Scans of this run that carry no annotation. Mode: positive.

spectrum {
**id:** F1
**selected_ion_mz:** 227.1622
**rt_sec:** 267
# m/z  I
105.0718  40
127.1121  34
175.1483  35
210.9580  23
211.0729  28
227.1588  100
}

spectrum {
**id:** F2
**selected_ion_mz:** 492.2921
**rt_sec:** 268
# m/z  I
89.0589  12
103.0764  25
117.0897  44
117.1071  14
118.0825  13
120.0450  15
133.0893  19
147.1064  31
155.0709  12
161.1182  17
191.1267  22
199.0963  12
199.1227  13
200.1037  12
217.1312  13
233.0675  13
239.1461  12
348.7137  15
357.2819  14
379.1917  12
458.5088  14
459.1433  12
473.3091  12
477.9207  17
479.2950  13
486.2602  13
489.8148  19
492.2923  100
}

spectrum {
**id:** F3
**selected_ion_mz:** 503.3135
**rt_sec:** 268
# m/z  I
103.0754  100
117.0932  15
133.0903  56
147.1051  56
148.1048  13
158.0916  17
161.1214  16
191.1027  16
191.1349  21
224.1554  13
247.0938  18
250.1658  13
251.0865  16
275.8506  21
297.9156  14
303.8871  16
318.9464  15
322.6862  22
323.1947  17
324.2390  13
337.2153  16
340.1833  19
365.1606  17
367.2318  13
421.2357  17
461.2366  16
471.2806  13
481.7576  17
}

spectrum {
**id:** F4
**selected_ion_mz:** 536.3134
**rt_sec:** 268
# m/z  I
89.0589  8
103.0761  13
117.0987  5
118.0932  4
147.1001  6
173.1051  4
175.2272  4
199.0943  5
203.1165  4
224.1377  4
246.1460  5
249.1193  4
300.0362  4
315.1737  5
335.1413  4
339.8913  4
345.2009  4
401.7407  5
403.2278  5
464.2433  4
477.9188  5
510.0259  4
533.3112  7
533.8336  10
534.0083  4
534.3106  11
534.3646  4
536.3165  100
}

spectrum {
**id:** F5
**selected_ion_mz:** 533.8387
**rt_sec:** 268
# m/z  I
89.0583  12
103.0760  100
117.0931  36
133.0842  17
144.0654  12
147.1046  12
171.0676  11
177.1120  12
202.1162  14
205.1527  14
224.1465  13
233.0654  10
235.1597  27
249.1737  13
268.1606  11
272.9371  11
288.1793  10
297.1931  12
311.2032  10
319.1877  12
340.6721  10
350.0268  9
355.2334  15
438.9124  14
460.4987  12
507.5025  10
521.0295  12
533.8404  58
}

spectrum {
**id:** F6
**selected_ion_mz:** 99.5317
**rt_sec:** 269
# m/z  I
86.0445  32
88.0227  100
97.0286  61
}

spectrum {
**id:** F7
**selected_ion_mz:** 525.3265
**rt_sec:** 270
# m/z  I
81.0346  24
87.0425  23
103.0754  96
133.0854  83
147.1013  100
148.1072  57
155.0704  32
161.1192  44
165.1100  26
221.1479  23
227.1331  23
234.1399  27
236.1712  22
252.1850  24
293.1904  22
300.1284  41
311.1465  26
315.2022  38
328.2152  25
332.1314  25
381.2410  24
426.7729  23
428.8453  22
448.1677  25
451.8288  22
493.2605  23
497.8109  26
522.6398  40
}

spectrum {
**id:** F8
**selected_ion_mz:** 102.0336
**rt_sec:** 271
# m/z  I
84.9574  100
84.9801  18
99.5338  54
}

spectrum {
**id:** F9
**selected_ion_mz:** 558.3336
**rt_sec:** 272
# m/z  I
87.0837  24
101.0543  29
103.0747  100
131.1054  25
133.0865  63
147.1067  53
161.1180  45
177.1130  28
187.0908  28
221.1432  37
223.1599  23
233.1402  23
267.1757  25
283.1680  23
305.1742  34
306.1528  29
316.3208  34
372.2334  28
382.8494  23
386.8849  26
390.2310  25
473.1490  23
483.0023  33
491.2805  27
533.9889  24
551.8304  26
555.8121  27
555.8538  68
}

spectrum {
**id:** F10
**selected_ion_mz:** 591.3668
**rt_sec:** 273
# m/z  I
87.0820  13
89.0619  17
103.0780  100
117.0918  93
129.0909  22
133.0910  14
147.1009  65
161.1182  45
175.1289  26
180.1311  16
184.0953  14
205.1329  18
217.1228  28
217.1450  16
224.1303  14
263.1583  13
275.1585  15
298.1492  17
328.1920  17
347.1580  13
354.3108  13
376.3661  16
433.4404  15
500.6068  18
531.3846  16
553.2109  15
588.3414  16
588.9837  14
}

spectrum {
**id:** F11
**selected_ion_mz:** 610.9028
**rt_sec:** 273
# m/z  I
103.0744  100
117.0920  87
133.0859  56
134.0887  15
147.1003  67
161.1180  19
177.1122  51
191.1270  24
231.1413  14
235.1485  24
237.1370  18
297.1892  14
325.1734  12
341.2158  12
357.2673  13
373.1213  14
390.2177  13
399.2635  14
449.7841  14
477.2895  14
495.1317  17
521.2877  13
529.7769  14
531.3373  13
597.4052  14
602.1101  16
608.3602  23
609.3535  15
}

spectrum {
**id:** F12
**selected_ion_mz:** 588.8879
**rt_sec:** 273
# m/z  I
89.0610  17
103.0760  100
117.0942  27
133.0867  25
147.1026  72
148.1036  18
151.0985  17
161.1134  26
179.1572  21
183.0988  17
191.1285  49
219.1239  17
236.1810  22
261.1452  23
275.1664  22
280.1878  26
311.2097  29
325.2092  19
373.1582  23
399.4323  18
406.8086  19
425.0019  17
455.3116  18
484.1719  19
519.2488  17
537.7596  24
569.6191  24
587.3641  38
}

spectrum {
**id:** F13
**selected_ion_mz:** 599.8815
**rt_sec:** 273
# m/z  I
89.0623  19
103.0765  100
117.0901  36
147.1042  46
161.1173  18
162.1083  13
166.1061  13
173.1177  12
175.1224  13
178.1235  15
191.1303  13
202.1199  12
219.1324  20
287.6968  16
327.2170  11
332.8716  12
342.1826  11
359.8657  12
387.8402  11
402.1928  13
427.2327  15
435.1955  14
465.2710  12
486.3163  12
591.3558  12
597.3864  11
597.9065  18
599.8788  30
}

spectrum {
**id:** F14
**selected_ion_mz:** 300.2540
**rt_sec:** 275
# m/z  I
145.0228  2
161.0047  4
173.1010  4
179.1738  3
197.1002  3
198.1372  1
209.1834  2
228.2358  6
229.2354  2
230.2402  2
231.0699  3
248.2363  3
249.0809  3
256.2286  12
257.2411  2
260.9250  2
265.1106  2
270.1121  3
272.9308  2
282.9083  1
283.1776  4
298.2270  2
300.2548  100
}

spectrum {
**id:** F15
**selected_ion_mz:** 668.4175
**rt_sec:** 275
# m/z  I
103.0744  22
129.0888  24
131.1033  24
133.0881  36
191.1274  31
201.1146  30
205.1451  27
221.1371  32
248.1646  26
251.0756  22
283.0163  29
309.3578  27
315.2034  22
330.1808  24
371.2300  23
430.8493  24
431.2560  22
431.8680  25
437.9104  26
489.8844  29
564.8463  26
622.0443  23
639.6101  24
651.3021  23
657.7155  22
665.9109  100
666.3759  34
666.4244  36
}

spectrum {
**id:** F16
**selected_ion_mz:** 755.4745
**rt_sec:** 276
# m/z  I
103.0768  12
161.1211  5
173.0581  5
209.1372  4
235.1587  5
250.8913  5
278.2169  5
366.3500  4
375.2355  4
410.7171  8
459.9920  6
472.7545  5
535.3036  5
537.1668  4
572.7689  4
609.9642  4
615.0729  4
638.3073  4
656.3877  5
691.2587  4
712.5708  5
719.4142  4
722.0523  4
744.3349  4
751.9845  4
753.4609  11
753.5194  5
755.4718  100
}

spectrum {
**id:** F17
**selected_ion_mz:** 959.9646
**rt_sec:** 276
# m/z  I
167.0683  10
207.0853  11
231.1344  13
300.1052  10
304.0375  11
306.0828  11
331.1120  11
338.1429  11
370.1367  9
371.1493  10
401.0870  16
445.0972  16
449.1675  11
497.5779  13
497.9993  10
516.1263  10
535.2741  9
553.7169  15
624.7465  11
721.6777  19
827.4310  10
829.0018  16
876.0948  10
916.0215  14
931.3293  10
932.6932  11
958.0082  10
959.9662  100
}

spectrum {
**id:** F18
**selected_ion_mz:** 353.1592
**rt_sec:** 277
# m/z  I
113.0597  8
182.0956  16
202.1082  12
264.9043  13
275.1133  13
297.2060  5
303.0977  10
313.2065  10
330.3935  16
331.3060  7
336.9803  9
351.2079  17
353.1608  100
}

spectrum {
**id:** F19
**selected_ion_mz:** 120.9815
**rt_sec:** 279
# m/z  I
84.9602  100
102.9698  32
104.0074  15
}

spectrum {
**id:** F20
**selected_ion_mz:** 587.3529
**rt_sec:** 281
# m/z  I
87.0801  4
101.0634  3
103.0754  19
117.0896  10
125.1000  3
133.0894  5
143.0880  2
147.1034  7
161.1180  8
165.1037  3
177.1112  9
189.0557  3
191.1289  7
208.9572  3
221.1396  5
238.0848  3
253.1590  2
265.1627  3
364.1614  2
466.1407  3
509.2888  3
552.2878  3
571.3543  2
571.5570  3
584.3516  6
584.8704  19
585.3672  14
587.3513  100
}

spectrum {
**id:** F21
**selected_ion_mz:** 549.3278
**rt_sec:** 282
# m/z  I
95.0897  4
103.0815  3
131.0537  2
133.0805  3
147.1019  3
153.0908  4
203.0567  5
205.1423  3
303.1137  3
313.8555  2
317.9303  2
326.0680  2
332.2202  2
338.2827  4
363.1448  4
382.2602  3
398.8514  3
433.2667  3
454.9499  3
466.1329  3
477.0766  3
485.4846  2
509.2466  4
515.3654  4
519.5156  3
526.9977  5
547.5392  2
549.3215  100
}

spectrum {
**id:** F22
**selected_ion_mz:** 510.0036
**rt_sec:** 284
# m/z  I
87.0407  21
95.0130  26
103.0758  97
117.0923  43
131.0688  25
133.0860  40
147.1009  39
151.0907  25
161.1147  42
173.1002  22
180.1056  24
184.9758  20
189.0394  28
191.1274  71
229.0799  22
253.1728  35
256.9576  22
281.0869  20
297.1898  29
350.9901  41
380.2333  31
421.2461  23
461.3049  21
486.1897  25
499.5029  28
502.4372  20
507.5006  100
508.0032  46
}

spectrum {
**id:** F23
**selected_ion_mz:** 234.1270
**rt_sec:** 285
# m/z  I
134.9408  18
142.9992  7
143.0873  16
148.1185  11
177.1644  21
177.9524  12
188.9679  21
194.9708  32
196.1096  32
198.0625  15
198.9745  18
212.9712  16
216.9678  21
216.9946  30
222.0103  44
224.8652  14
225.0579  31
226.8086  35
230.9807  45
232.1259  25
232.1743  6
234.1257  100
}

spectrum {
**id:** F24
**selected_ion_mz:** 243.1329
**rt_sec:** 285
# m/z  I
148.0622  15
191.9427  22
212.2501  22
214.1749  12
217.1864  16
223.1126  19
232.1242  22
234.1235  100
}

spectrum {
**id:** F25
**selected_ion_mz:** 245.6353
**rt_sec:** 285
# m/z  I
168.1746  60
190.7762  42
190.9971  50
198.2217  37
201.0888  37
205.9958  12
206.1199  56
213.9794  25
216.8793  80
222.0100  69
223.1931  20
225.1211  66
226.2490  49
230.0407  100
234.1312  100
236.1228  58
241.0210  56
243.1302  73
}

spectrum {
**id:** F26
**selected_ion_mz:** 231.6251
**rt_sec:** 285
# m/z  I
86.9748  100
149.1263  72
185.0101  67
219.0296  65
}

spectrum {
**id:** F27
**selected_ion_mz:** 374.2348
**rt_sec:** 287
# m/z  I
141.0928  14
163.0797  11
183.0676  8
203.0597  8
232.9218  6
233.1376  2
255.8809  4
263.0791  7
272.9279  16
275.2455  10
303.6962  2
304.9819  7
311.1141  8
319.8921  4
321.8757  7
336.8905  7
336.9671  6
353.9027  6
358.2315  10
371.7074  6
372.1991  9
372.2331  6
372.3939  6
374.2360  100
}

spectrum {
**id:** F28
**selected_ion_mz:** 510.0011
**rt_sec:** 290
# m/z  I
103.0713  10
190.9619  11
198.1590  9
227.9314  9
231.1392  17
237.1632  8
250.9093  9
271.9308  9
291.1537  11
331.8752  11
364.0240  10
368.8472  11
404.8343  12
411.1845  8
433.9469  14
451.5009  9
453.9385  9
460.5005  11
489.5594  8
498.4896  12
498.9389  10
498.9965  14
499.1371  11
506.8219  13
507.3075  27
507.4972  100
508.0078  17
508.4967  8
}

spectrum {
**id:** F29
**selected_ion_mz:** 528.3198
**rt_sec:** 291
# m/z  I
89.0606  6
103.0753  18
117.0923  9
133.0803  7
147.1037  18
161.1172  8
174.0792  5
177.1079  10
191.0574  6
209.1377  9
213.1143  5
221.1349  5
285.1712  5
301.1072  5
301.1580  7
322.8483  7
363.0054  5
367.8617  5
441.7716  6
491.1745  5
495.0246  5
498.9962  8
507.4964  9
525.3127  6
525.8126  6
525.8581  8
526.3444  9
528.3220  100
}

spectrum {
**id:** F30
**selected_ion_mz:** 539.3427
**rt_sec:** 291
# m/z  I
89.0619  14
103.0751  96
117.0913  79
121.0926  10
131.0725  11
133.0862  70
147.1024  100
148.1057  15
161.1186  11
179.1311  18
189.1113  13
191.1262  10
196.1216  13
209.1380  14
221.1419  14
235.1525  27
279.1816  19
292.1166  10
304.6913  10
308.7083  14
320.0876  11
369.2516  12
369.8838  10
419.2168  12
498.9898  12
507.4977  29
535.9849  21
537.7935  18
}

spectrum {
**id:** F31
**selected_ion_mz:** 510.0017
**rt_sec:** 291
# m/z  I
87.0464  20
89.0595  46
93.0696  20
103.0753  24
104.0777  25
163.0362  20
199.1169  27
204.1909  21
207.1384  23
227.1290  23
228.9214  20
253.0825  22
311.1610  28
334.1884  20
399.2525  20
444.2856  19
446.0060  29
448.2718  23
454.8067  28
479.9406  23
498.4799  53
506.8103  100
506.9895  23
507.3121  72
507.4967  81
507.8147  59
507.9973  22
508.3192  40
}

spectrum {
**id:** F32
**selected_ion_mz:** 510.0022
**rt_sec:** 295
# m/z  I
101.0594  16
117.0835  20
133.0876  54
147.1023  19
168.9908  14
177.1158  16
229.9237  22
252.1349  13
283.1796  14
297.1134  17
302.9559  15
315.8163  19
318.9415  14
319.9329  18
332.1667  17
367.2039  14
391.2279  15
461.4656  17
474.8815  15
477.7240  17
481.4854  17
484.2264  17
494.2879  16
498.4922  25
506.9571  27
507.3035  49
507.5016  100
507.9644  13
}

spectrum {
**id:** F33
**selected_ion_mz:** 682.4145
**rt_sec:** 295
# m/z  I
103.0738  10
103.0890  5
117.0962  8
133.0891  21
147.1019  13
161.1163  8
165.0915  7
177.1107  14
179.1310  6
188.1034  8
191.1285  6
205.1432  5
255.1665  7
316.2002  6
365.9702  6
409.2111  6
529.3091  7
555.1674  6
584.0753  6
605.2507  5
622.4106  7
649.4293  6
666.0694  6
672.2534  6
679.4147  7
679.9334  11
680.4266  21
682.4173  100
}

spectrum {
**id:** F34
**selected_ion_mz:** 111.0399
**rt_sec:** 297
# m/z  I
96.0085  5
97.0276  33
98.5088  26
99.5330  100
}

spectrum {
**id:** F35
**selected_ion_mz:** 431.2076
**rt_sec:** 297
# m/z  I
87.0467  13
111.0467  16
133.0655  100
147.1015  10
202.1032  9
221.1354  14
229.0318  16
229.0771  10
231.2606  9
279.1210  15
295.1302  14
297.1334  54
308.1656  12
312.9763  11
319.1923  12
340.1317  10
341.0829  9
361.1715  12
363.3262  13
365.1729  12
370.8836  16
371.2012  8
384.3022  8
384.8442  9
394.2690  8
402.2353  9
412.1679  14
421.2234  11
}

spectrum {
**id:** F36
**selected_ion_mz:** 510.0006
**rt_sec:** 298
# m/z  I
95.0122  31
134.9925  17
140.9927  20
153.1350  21
171.0152  14
220.0664  14
225.0521  19
227.0354  18
227.9325  14
248.9212  17
263.1542  18
297.1352  20
321.9044  15
347.0599  16
371.8799  15
378.1656  18
385.1914  27
401.8391  15
438.7938  22
442.4875  20
453.9478  22
491.4474  16
498.4936  49
498.9832  23
504.5450  17
507.3014  14
507.4897  100
508.0050  27
}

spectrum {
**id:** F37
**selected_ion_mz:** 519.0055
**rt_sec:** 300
# m/z  I
147.1059  14
233.1302  14
248.1276  12
285.8749  14
309.1000  13
330.0620  12
336.8124  15
336.8798  13
360.6509  14
365.2014  13
371.7085  14
417.2138  13
420.4535  17
438.1818  17
451.9500  12
452.9347  12
453.9515  18
459.9846  16
463.0506  13
467.2432  14
480.5203  13
498.4868  59
505.2861  18
507.4331  13
507.4919  100
509.9937  14
516.2463  14
516.5004  15
}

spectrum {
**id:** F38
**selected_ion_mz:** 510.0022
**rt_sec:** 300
# m/z  I
134.1256  13
147.0976  12
150.9663  13
166.0262  15
210.9987  11
246.9188  12
248.1258  13
271.1532  16
280.3250  14
286.8916  11
290.9011  11
324.2079  11
342.9242  14
418.2976  11
433.9471  15
454.9308  15
465.3239  17
466.0367  13
468.2646  14
470.8289  11
473.2856  11
489.4955  17
498.5002  77
498.9996  16
499.4919  41
507.5054  100
507.9971  18
508.4935  18
}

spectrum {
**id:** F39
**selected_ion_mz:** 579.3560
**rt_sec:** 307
# m/z  I
89.0565  7
103.0745  18
117.0937  19
133.0889  6
147.1050  10
151.0829  5
174.1242  5
203.9901  5
216.1400  6
223.1428  5
283.1836  6
342.2015  7
343.2248  5
344.1897  6
360.2468  5
373.2544  7
389.8579  5
443.8889  6
449.0585  5
453.1890  6
454.1715  5
464.7115  5
507.8260  6
528.1273  6
544.8226  6
576.3345  6
576.8688  18
579.3585  100
}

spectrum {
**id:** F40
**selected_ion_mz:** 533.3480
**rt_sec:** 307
# m/z  I
89.0613  41
103.0757  73
104.0801  16
117.0904  100
131.1064  14
133.0864  25
147.0993  30
159.1012  15
171.1485  18
177.1148  19
191.1319  15
191.1680  16
193.1223  19
197.1260  21
219.1652  17
240.1089  21
253.1645  14
347.1681  14
375.8664  23
403.2327  23
416.3082  20
439.3398  15
446.6742  26
463.7515  15
470.3546  14
507.4855  25
508.5074  24
531.3867  19
}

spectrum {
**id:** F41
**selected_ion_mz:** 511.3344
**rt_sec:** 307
# m/z  I
103.0766  44
117.0924  100
121.1000  17
131.1071  46
133.0934  19
143.0841  22
147.1036  36
161.1152  24
209.0905  16
211.1344  16
219.1616  48
230.2426  20
247.9316  20
282.1700  29
291.1896  22
357.2334  17
362.8045  17
387.2306  17
471.2865  20
491.2798  17
498.4920  75
498.5816  16
498.9899  20
499.1452  18
507.4991  72
508.0062  55
509.3045  16
511.3390  19
}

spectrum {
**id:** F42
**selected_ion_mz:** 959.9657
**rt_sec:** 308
# m/z  I
159.1266  30
177.0916  27
223.1492  20
300.8785  24
319.9435  33
327.1155  23
429.1252  32
437.3542  34
447.9076  21
454.2311  34
513.2430  39
513.7527  39
532.7424  22
539.7733  32
583.2070  33
723.1372  21
769.2499  27
829.2924  30
830.4864  43
847.1020  21
876.4971  24
878.1172  34
894.9120  25
924.0211  22
955.6287  26
956.6542  24
957.9911  42
959.9726  100
}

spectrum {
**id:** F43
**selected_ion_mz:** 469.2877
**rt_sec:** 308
# m/z  I
89.0668  11
101.0576  14
103.0761  20
117.0965  18
155.1428  12
177.1137  13
178.0394  10
197.1308  12
205.1422  15
229.0773  12
239.1480  13
271.1564  13
276.1412  15
277.0996  11
296.8241  15
364.3891  18
393.3189  14
409.8668  12
410.8376  10
419.8391  13
435.2624  14
442.8369  14
450.4960  10
453.2200  10
466.8155  13
467.1968  10
467.2681  18
469.2906  100
}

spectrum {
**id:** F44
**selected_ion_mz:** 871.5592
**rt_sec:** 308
# m/z  I
105.0678  4
151.1103  3
231.1202  4
313.0039  5
372.1940  7
390.1014  4
457.2693  4
520.7606  3
524.1214  4
540.9479  4
579.7767  4
592.7037  3
608.9951  5
615.2320  4
631.0095  4
640.7236  4
647.5425  4
650.9199  5
690.9211  3
708.4002  4
728.4598  4
731.1843  3
772.9233  5
815.6427  4
843.0192  3
867.6038  6
869.8043  3
871.5618  100
}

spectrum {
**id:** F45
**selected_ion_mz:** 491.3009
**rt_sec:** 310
# m/z  I
107.0481  16
127.0765  19
127.0933  17
149.1049  18
191.1258  17
201.1675  24
209.1251  25
227.1266  16
305.1322  18
309.0530  18
315.1811  19
330.9817  17
359.8689  19
371.8457  22
376.8546  16
386.7663  15
402.0661  16
437.1861  14
445.9127  16
460.2651  16
465.3570  21
466.8614  16
484.9971  23
486.2466  18
488.7681  17
488.8094  17
489.2895  25
491.2988  100
}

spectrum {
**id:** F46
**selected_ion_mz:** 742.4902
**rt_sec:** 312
# m/z  I
133.0852  5
328.2858  100
329.2885  17
739.4781  10
740.4528  38
740.9481  20
}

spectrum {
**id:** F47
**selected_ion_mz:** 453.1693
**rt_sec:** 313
# m/z  I
83.0887  7
103.0732  6
117.0897  11
147.1041  9
161.1220  11
177.1141  11
187.0951  7
191.1257  10
219.1212  7
237.1385  7
241.1011  7
267.1798  6
269.1580  8
284.8603  6
286.9141  8
322.7988  7
347.8394  7
354.2502  6
354.9754  7
364.2676  6
365.2031  7
394.2176  10
405.4808  8
437.2115  7
443.4979  8
449.2786  7
451.2733  6
453.1657  100
}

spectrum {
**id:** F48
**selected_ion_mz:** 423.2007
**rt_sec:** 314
# m/z  I
89.0584  40
102.0643  44
103.0736  45
143.1026  40
147.1071  66
165.1141  32
177.1100  33
178.1227  36
191.1404  47
217.0892  42
249.1368  26
251.1987  41
254.1745  28
261.1140  27
262.1411  53
291.8541  42
296.1505  33
328.1799  45
331.2114  39
334.1815  32
335.9110  45
367.3396  47
385.2173  30
389.1568  27
403.8630  35
405.1449  27
405.1805  35
423.1980  100
}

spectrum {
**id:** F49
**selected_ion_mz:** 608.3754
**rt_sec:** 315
# m/z  I
101.0567  2
103.0765  22
117.0908  3
117.1249  2
131.0695  2
132.1028  2
133.0882  9
147.1040  5
148.1068  3
161.1178  7
175.1231  5
177.1133  7
191.1263  3
192.1077  3
205.1483  6
215.1276  3
217.1427  2
231.1409  2
233.1282  2
243.0831  2
281.1912  2
323.2054  4
401.1866  2
506.3026  2
605.3598  5
605.8840  13
606.3987  10
608.3755  100
}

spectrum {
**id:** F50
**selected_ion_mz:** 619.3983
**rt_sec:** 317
# m/z  I
87.0456  15
101.0629  16
103.0759  69
117.0922  100
131.1072  33
133.0868  28
134.0883  17
147.1034  62
161.1212  24
177.1143  15
179.1280  14
209.1255  14
223.1639  12
231.1451  14
235.1575  14
238.1402  13
253.1653  21
279.7020  13
311.1900  13
320.7058  12
390.1533  13
515.9512  12
518.7860  12
530.3787  14
540.0040  16
598.9819  13
617.3510  24
617.4252  12
}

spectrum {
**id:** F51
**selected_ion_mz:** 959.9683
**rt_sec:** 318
# m/z  I
220.0940  6
233.1509  6
263.0887  7
332.1050  6
370.9740  6
491.0512  9
497.1584  7
615.0718  8
624.7571  7
629.0354  7
636.7130  9
657.8027  9
674.6535  8
677.9910  7
734.3109  8
762.0963  9
790.7927  7
828.6627  10
860.6359  11
865.1018  8
887.2908  11
892.1651  13
899.7741  7
953.4890  15
953.6446  8
956.8600  9
957.9811  15
959.9645  100
}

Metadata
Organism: Homo sapiens
MS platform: maXis
Sample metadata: clinical group: healthy; method: C18 reverse phase, ESI positive, maXis; material: facial skin swab; extract: ethanol-water 1:1
Project: Shiseido skin samples
MassIVE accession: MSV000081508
